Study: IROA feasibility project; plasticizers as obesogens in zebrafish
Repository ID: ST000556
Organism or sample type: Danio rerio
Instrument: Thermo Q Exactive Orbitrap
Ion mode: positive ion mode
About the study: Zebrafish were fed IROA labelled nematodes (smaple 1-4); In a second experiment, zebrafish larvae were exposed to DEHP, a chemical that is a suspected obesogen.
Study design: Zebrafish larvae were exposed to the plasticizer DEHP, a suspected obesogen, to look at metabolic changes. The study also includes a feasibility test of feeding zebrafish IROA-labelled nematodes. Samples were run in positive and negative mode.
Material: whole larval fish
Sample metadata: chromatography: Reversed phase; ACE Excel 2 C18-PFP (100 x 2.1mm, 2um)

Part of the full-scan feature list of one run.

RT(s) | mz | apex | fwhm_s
34 | 143.039 | 1.4e6 | 2
34 | 158.002 | 4.5e6 | 3
34 | 130.008 | 4.0e6 | 3
34 | 102.013 | 1.2e6 | 2
34 | 106.992 | 5.8e5 | 2
35 | 83.060 | 6.5e5 | 2
35 | 83.037 | 4.2e6 | 2
35 | 94.045 | 2.1e6 | 2
35 | 105.003 | 1.5e6 | 2
35 | 91.524 | 5.1e5 | 2
35 | 123.040 | 4.2e5 | 3
35 | 128.019 | 4.8e7 | 2
35 | 82.537 | 3.4e7 | 2
35 | 143.996 | 9.0e6 | 2
35 | 130.017 | 7.1e6 | 2
35 | 112.006 | 6.1e6 | 2
35 | 129.019 | 5.8e6 | 2
35 | 83.536 | 5.2e6 | 2
35 | 167.012 | 4.2e6 | 2
35 | 146.029 | 2.7e6 | 3
35 | 122.019 | 2.5e6 | 3
35 | 102.970 | 2.0e6 | 2
35 | 156.014 | 1.9e6 | 2
35 | 86.993 | 1.6e6 | 2
35 | 169.045 | 1.4e6 | 2
35 | 82.014 | 1.3e6 | 2
35 | 91.542 | 1.2e6 | 2
35 | 132.004 | 1.2e6 | 3
35 | 100.024 | 1.1e6 | 2
35 | 150.014 | 9.7e5 | 3
35 | 241.999 | 9.6e5 | 2
35 | 171.991 | 8.9e5 | 2
35 | 239.966 | 8.8e5 | 2
35 | 216.950 | 8.2e5 | 2
35 | 130.966 | 7.6e5 | 3
35 | 162.007 | 5.5e5 | 3
35 | 257.976 | 5.3e5 | 2
35 | 132.998 | 5.3e5 | 2
35 | 174.024 | 5.0e5 | 2
35 | 218.984 | 4.5e5 | 2
35 | 142.989 | 3.9e5 | 2
35 | 255.943 | 3.7e5 | 2
35 | 90.526 | 6.4e7 | 3
35 | 110.009 | 4.5e7 | 2
35 | 125.986 | 3.7e7 | 2
35 | 151.035 | 3.2e7 | 2
35 | 79.018 | 1.5e7 | 3
35 | 99.531 | 1.3e7 | 3
35 | 81.521 | 7.5e6 | 2
35 | 70.013 | 6.9e6 | 2
35 | 84.960 | 6.7e6 | 2
35 | 88.023 | 5.7e6 | 3
35 | 111.009 | 4.8e6 | 2
35 | 149.953 | 2.1e6 | 2
35 | 73.532 | 1.7e6 | 2
35 | 145.035 | 1.5e6 | 2
35 | 190.979 | 1.0e6 | 2
35 | 100.033 | 9.4e5 | 3
35 | 214.916 | 8.5e5 | 2
35 | 153.948 | 8.0e5 | 2
35 | 91.024 | 7.9e5 | 2
35 | 136.008 | 7.3e5 | 2
35 | 82.022 | 4.9e5 | 2
35 | 167.963 | 4.8e5 | 3
35 | 232.928 | 4.5e5 | 2
35 | 144.992 | 4.2e5 | 3
35 | 104.008 | 4.1e5 | 2
35 | 198.940 | 3.8e5 | 2
35 | 101.527 | 3.7e5 | 3
35 | 84.038 | 3.7e5 | 2
36 | 91.027 | 4.1e6 | 3
36 | 102.034 | 3.0e6 | 3
36 | 79.520 | 6.7e5 | 3
36 | 192.976 | 6.2e5 | 2
36 | 100.029 | 3.8e5 | 2
36 | 199.927 | 4.0e5 | 2
37 | 89.107 | 1.6e6 | 2
37 | 72.081 | 7.3e5 | 2
37 | 133.097 | 2.7e6 | 2
37 | 140.068 | 1.2e6 | 3
37 | 116.070 | 8.6e5 | 2
38 | 147.112 | 3.3e7 | 2
38 | 130.086 | 5.0e6 | 2
38 | 169.094 | 3.2e6 | 2
38 | 152.947 | 5.1e5 | 3
38 | 191.077 | 1.9e6 | 2
38 | 82.026 | 1.4e6 | 3
38 | 327.051 | 6.4e5 | 1
38 | 259.064 | 5.3e5 | 2
38 | 220.935 | 5.3e5 | 2
38 | 288.921 | 4.1e5 | 2
39 | 90.977 | 9.9e6 | 2
39 | 226.951 | 8.2e6 | 1
39 | 158.964 | 6.1e6 | 2
39 | 242.925 | 3.5e6 | 2
39 | 294.938 | 8.7e5 | 1
39 | 362.925 | 8.4e5 | 1
39 | 430.912 | 5.4e5 | 1
39 | 310.912 | 5.2e5 | 2
39 | 378.900 | 5.2e5 | 2
39 | 207.050 | 3.8e5 | 2
39 | 106.950 | 1.4e6 | 2
39 | 122.924 | 1.3e6 | 1
39 | 174.938 | 1.1e6 | 1
39 | 258.898 | 6.9e5 | 1
39 | 200.041 | 7.4e5 | 1
40 | 178.058 | 1.8e6 | 1
40 | 197.100 | 1.0e6 | 1
40 | 213.074 | 8.2e5 | 1
40 | 225.064 | 8.0e5 | 1
40 | 209.089 | 4.3e6 | 2
40 | 292.198 | 7.3e5 | 1
40 | 128.032 | 5.3e5 | 2
40 | 349.229 | 4.7e5 | 1
40 | 154.058 | 4.1e5 | 2
40 | 142.948 | 4.0e5 | 2
40 | 208.083 | 3.8e5 | 2
41 | 156.076 | 2.4e7 | 2
41 | 110.071 | 1.0e6 | 2
41 | 142.549 | 7.7e5 | 2
41 | 151.555 | 7.5e5 | 2
41 | 120.966 | 7.5e5 | 2
41 | 161.128 | 7.1e5 | 2
41 | 132.070 | 4.6e5 | 2
41 | 76.039 | 1.6e6 | 2
41 | 114.060 | 1.2e6 | 2
41 | 142.026 | 8.9e5 | 2
41 | 176.115 | 5.9e5 | 2
41 | 175.118 | 6.1e7 | 2
41 | 106.050 | 1.5e7 | 2
41 | 187.108 | 9.3e5 | 2
41 | 285.084 | 7.9e5 | 2
41 | 177.957 | 7.4e5 | 2
41 | 119.001 | 4.0e5 | 2
41 | 133.061 | 7.0e6 | 2
41 | 204.135 | 1.5e6 | 2
41 | 88.039 | 7.2e5 | 2
41 | 193.082 | 6.5e5 | 2
41 | 195.968 | 6.5e5 | 2
41 | 196.962 | 3.8e5 | 2
42 | 98.984 | 8.3e6 | 2
42 | 126.022 | 2.0e6 | 2
42 | 116.034 | 6.2e5 | 3
42 | 134.045 | 7.2e6 | 3
42 | 189.160 | 2.6e6 | 2
42 | 83.060 | 1.5e6 | 9
42 | 163.071 | 8.6e5 | 3
43 | 147.076 | 3.3e7 | 3
43 | 175.143 | 2.8e6 | 2
43 | 184.073 | 2.4e6 | 2
43 | 169.058 | 7.2e5 | 2
43 | 130.050 | 8.5e6 | 3
43 | 90.055 | 8.0e6 | 2
43 | 106.086 | 3.9e5 | 2
43 | 120.065 | 1.5e7 | 2
43 | 74.060 | 5.2e5 | 2
43 | 203.052 | 1.4e6 | 2
43 | 102.055 | 1.3e6 | 3
44 | 198.097 | 1.6e6 | 3
44 | 139.531 | 1.6e6 | 2
44 | 180.086 | 5.4e5 | 3
44 | 157.169 | 2.0e6 | 3
44 | 145.049 | 8.4e5 | 4
44 | 127.039 | 7.8e5 | 4
44 | 97.029 | 7.6e5 | 4
44 | 85.028 | 7.3e5 | 4
44 | 211.551 | 1.2e6 | 5
44 | 200.044 | 1.1e6 | 4
45 | 148.060 | 2.3e7 | 2
45 | 258.110 | 1.5e6 | 2
45 | 191.039 | 5.8e5 | 3
46 | 166.053 | 1.4e7 | 2
46 | 176.103 | 3.2e6 | 2
46 | 120.102 | 1.9e6 | 2
46 | 159.076 | 7.6e5 | 2
46 | 365.105 | 1.5e6 | 4
46 | 115.037 | 6.7e5 | 2
46 | 104.528 | 5.4e5 | 2
46 | 189.134 | 5.1e5 | 2
46 | 237.062 | 3.8e5 | 2
47 | 360.150 | 9.0e5 | 3
47 | 95.523 | 4.7e5 | 2
47 | 207.098 | 4.2e5 | 3
47 | 177.007 | 3.6e5 | 2
47 | 164.128 | 4.8e5 | 2
47 | 104.071 | 2.2e6 | 2
47 | 310.112 | 6.1e5 | 2
48 | 118.086 | 3.9e7 | 2
48 | 257.147 | 3.9e6 | 1
48 | 140.068 | 3.2e6 | 2
48 | 156.042 | 5.5e5 | 2
48 | 235.165 | 4.3e5 | 2
48 | 159.051 | 1.8e6 | 2
48 | 137.527 | 4.5e5 | 2
48 | 116.046 | 3.9e5 | 2
48 | 128.521 | 5.3e5 | 2
48 | 221.186 | 2.5e6 | 2
49 | 70.013 | 5.6e5 | 8
49 | 104.107 | 4.9e7 | 3
49 | 177.087 | 1.1e6 | 3
50 | 116.071 | 3.6e7 | 2
50 | 145.049 | 6.1e5 | 4
50 | 70.065 | 4.1e5 | 2
50 | 522.201 | 4.2e5 | 3
51 | 272.065 | 2.5e6 | 4
51 | 127.039 | 6.6e5 | 4
51 | 97.029 | 6.4e5 | 4
51 | 527.159 | 5.9e5 | 3
51 | 325.113 | 4.2e5 | 4
51 | 365.105 | 6.4e5 | 2
51 | 85.028 | 5.4e5 | 4
52 | 248.124 | 3.6e5 | 2
52 | 147.076 | 5.3e5 | 2
52 | 161.092 | 4.8e5 | 2
53 | 79.018 | 2.2e6 | 25
53 | 132.077 | 4.6e7 | 2
53 | 135.095 | 2.0e7 | 2
53 | 154.059 | 1.1e6 | 3
53 | 133.074 | 5.4e5 | 2
53 | 157.077 | 3.9e5 | 3
55 | 114.066 | 8.5e5 | 2
56 | 155.054 | 9.1e5 | 3
57 | 162.112 | 1.5e6 | 2
58 | 166.102 | 3.9e5 | 3
59 | 282.117 | 5.1e5 | 3
61 | 203.150 | 3.6e6 | 3
65 | 198.087 | 2.6e6 | 3
65 | 151.531 | 7.4e5 | 2
65 | 205.070 | 3.5e6 | 2
65 | 227.052 | 6.9e5 | 2
65 | 187.060 | 4.5e5 | 2
66 | 118.086 | 3.2e7 | 3
66 | 72.081 | 1.9e6 | 2
69 | 79.021 | 5.6e7 | 3
69 | 116.005 | 7.8e5 | 3
69 | 80.021 | 4.5e5 | 3
70 | 101.003 | 1.2e7 | 4
70 | 157.035 | 6.0e6 | 3
70 | 179.017 | 1.5e6 | 3
70 | 109.020 | 1.3e6 | 3
70 | 97.512 | 9.0e5 | 3
70 | 162.973 | 7.2e5 | 3
70 | 137.001 | 7.0e5 | 2
70 | 127.513 | 3.9e5 | 3
70 | 107.000 | 3.9e5 | 2
72 | 115.028 | 1.0e6 | 2
72 | 103.520 | 8.0e5 | 2
72 | 205.118 | 5.4e5 | 2
72 | 159.112 | 4.4e5 | 2
72 | 187.108 | 7.4e5 | 2
72 | 174.991 | 5.6e5 | 2
84 | 176.055 | 6.4e5 | 3
86 | 129.052 | 5.4e5 | 3
87 | 174.039 | 1.5e6 | 4
87 | 152.056 | 8.0e6 | 3
94 | 244.092 | 6.0e5 | 3
94 | 112.050 | 4.8e5 | 3
94 | 123.055 | 1.2e6 | 3
98 | 97.028 | 4.9e5 | 3
105 | 130.050 | 1.8e6 | 3
106 | 169.036 | 6.6e6 | 3
109 | 361.182 | 7.0e5 | 2
110 | 134.035 | 6.0e6 | 4
110 | 221.036 | 4.7e6 | 3
110 | 216.081 | 4.5e6 | 4
110 | 148.523 | 3.3e6 | 4
110 | 152.046 | 2.9e6 | 4
110 | 157.528 | 2.2e6 | 3
110 | 181.043 | 2.0e6 | 3
110 | 199.054 | 1.2e6 | 3
110 | 218.028 | 1.2e6 | 3
110 | 163.033 | 1.0e6 | 4
110 | 145.023 | 9.7e5 | 4
110 | 160.031 | 7.2e5 | 4
110 | 125.018 | 4.1e5 | 4
110 | 139.517 | 4.1e5 | 4
117 | 139.050 | 4.1e5 | 3
118 | 137.045 | 8.9e6 | 3
118 | 159.028 | 2.4e6 | 4
118 | 295.066 | 4.1e5 | 3
119 | 152.071 | 5.5e5 | 4
122 | 116.053 | 5.9e5 | 4
130 | 112.050 | 4.8e5 | 4
133 | 132.102 | 1.8e7 | 4
133 | 86.097 | 1.4e6 | 4
134 | 105.037 | 1.1e6 | 3
142 | 83.022 | 3.9e5 | 39
145 | 153.040 | 1.7e6 | 4
149 | 142.164 | 1.8e7 | 4
149 | 96.159 | 9.2e5 | 4
150 | 141.158 | 2.1e6 | 4
151 | 83.061 | 5.9e5 | 6
151 | 132.102 | 3.5e7 | 4
151 | 141.958 | 2.5e6 | 314
151 | 86.096 | 2.3e6 | 4
152 | 138.122 | 3.8e7 | 4
152 | 91.113 | 2.6e6 | 4
152 | 137.119 | 9.7e5 | 4
165 | 113.034 | 6.6e5 | 4
173 | 139.050 | 8.5e5 | 5
185 | 116.107 | 1.2e6 | 6
185 | 182.067 | 4.4e5 | 5
191 | 322.077 | 4.3e5 | 5
203 | 136.075 | 8.3e5 | 5
203 | 142.095 | 5.4e5 | 5
203 | 182.081 | 1.3e7 | 5
203 | 188.101 | 1.1e7 | 5
203 | 165.054 | 1.4e6 | 5
203 | 171.075 | 9.3e5 | 5
214 | 180.051 | 1.3e6 | 5
245 | 128.019 | 4.4e5 | 303
272 | 159.969 | 1.5e6 | 287
287 | 143.996 | 1.4e6 | 302
292 | 84.960 | 9.9e5 | 229
292 | 139.982 | 8.8e5 | 314
299 | 102.970 | 6.1e5 | 220
308 | 83.022 | 4.4e5 | 149
319 | 254.087 | 1.2e6 | 7
319 | 176.040 | 5.4e5 | 7
319 | 164.532 | 3.9e5 | 7
337 | 152.071 | 4.3e5 | 7
339 | 182.985 | 1.4e6 | 336
366 | 137.045 | 9.6e6 | 3
366 | 269.087 | 4.2e6 | 3
366 | 291.069 | 1.2e6 | 3
367 | 90.055 | 5.1e5 | 54
373 | 239.103 | 4.2e5 | 3
374 | 284.098 | 2.5e6 | 2
374 | 152.056 | 1.0e6 | 2
377 | 83.061 | 2.1e6 | 3
377 | 172.106 | 4.1e7 | 3
377 | 166.086 | 3.1e7 | 3
377 | 126.101 | 5.8e6 | 3
377 | 120.081 | 5.0e6 | 3
377 | 171.103 | 1.7e6 | 3
377 | 111.039 | 4.8e5 | 4
377 | 113.963 | 3.6e5 | 100
377 | 156.138 | 5.8e5 | 3
378 | 102.128 | 5.8e5 | 11
378 | 162.998 | 5.3e5 | 120
382 | 137.045 | 1.3e6 | 2
384 | 152.056 | 6.7e5 | 2
384 | 268.104 | 3.7e5 | 2
389 | 157.083 | 6.0e5 | 4
397 | 139.073 | 1.3e6 | 3
397 | 107.541 | 3.9e5 | 3
398 | 119.049 | 6.2e5 | 3
398 | 99.080 | 5.7e5 | 3
398 | 127.050 | 1.1e6 | 2
399 | 217.104 | 1.9e6 | 2
399 | 195.122 | 1.5e6 | 2
399 | 194.118 | 1.0e6 | 12
400 | 222.644 | 4.6e5 | 2
401 | 98.512 | 1.9e6 | 239
401 | 210.062 | 3.7e5 | 2
403 | 244.129 | 1.4e6 | 2
403 | 236.110 | 6.8e5 | 2
406 | 244.129 | 1.4e6 | 2
406 | 236.110 | 7.1e5 | 2
409 | 135.101 | 9.1e5 | 2
409 | 157.083 | 7.9e5 | 2
411 | 138.091 | 6.6e5 | 2
414 | 122.096 | 7.4e5 | 3
414 | 111.044 | 4.3e5 | 3
416 | 236.077 | 5.8e5 | 2
417 | 238.092 | 1.8e6 | 2
417 | 260.074 | 4.7e5 | 2
420 | 236.077 | 1.4e6 | 2
420 | 82.537 | 6.4e5 | 253
420 | 188.040 | 4.3e5 | 2
424 | 239.148 | 4.3e5 | 2
424 | 261.130 | 3.8e5 | 2
425 | 114.091 | 3.2e6 | 2
425 | 136.073 | 4.2e5 | 2
425 | 113.060 | 4.8e5 | 2
426 | 223.108 | 3.7e5 | 2
435 | 70.013 | 1.0e6 | 105
440 | 300.201 | 3.6e5 | 2
441 | 158.961 | 9.1e5 | 224
442 | 144.982 | 4.1e5 | 19
443 | 150.127 | 1.6e6 | 3
443 | 296.097 | 1.5e7 | 2
443 | 278.088 | 6.3e6 | 2
443 | 188.039 | 5.6e6 | 2
443 | 315.071 | 1.5e6 | 2
443 | 185.537 | 1.4e6 | 2
443 | 208.553 | 6.1e5 | 2
443 | 167.526 | 4.3e5 | 2
443 | 192.138 | 4.0e5 | 3
444 | 318.079 | 6.2e6 | 2
444 | 236.077 | 5.4e6 | 2
444 | 197.045 | 2.6e6 | 2
444 | 83.061 | 2.3e6 | 2
444 | 111.039 | 1.5e6 | 2
444 | 176.531 | 1.2e6 | 2
444 | 380.050 | 4.6e5 | 2
444 | 196.026 | 3.8e5 | 2
447 | 113.096 | 1.2e6 | 2
449 | 223.108 | 3.6e5 | 2
452 | 344.226 | 3.7e5 | 2
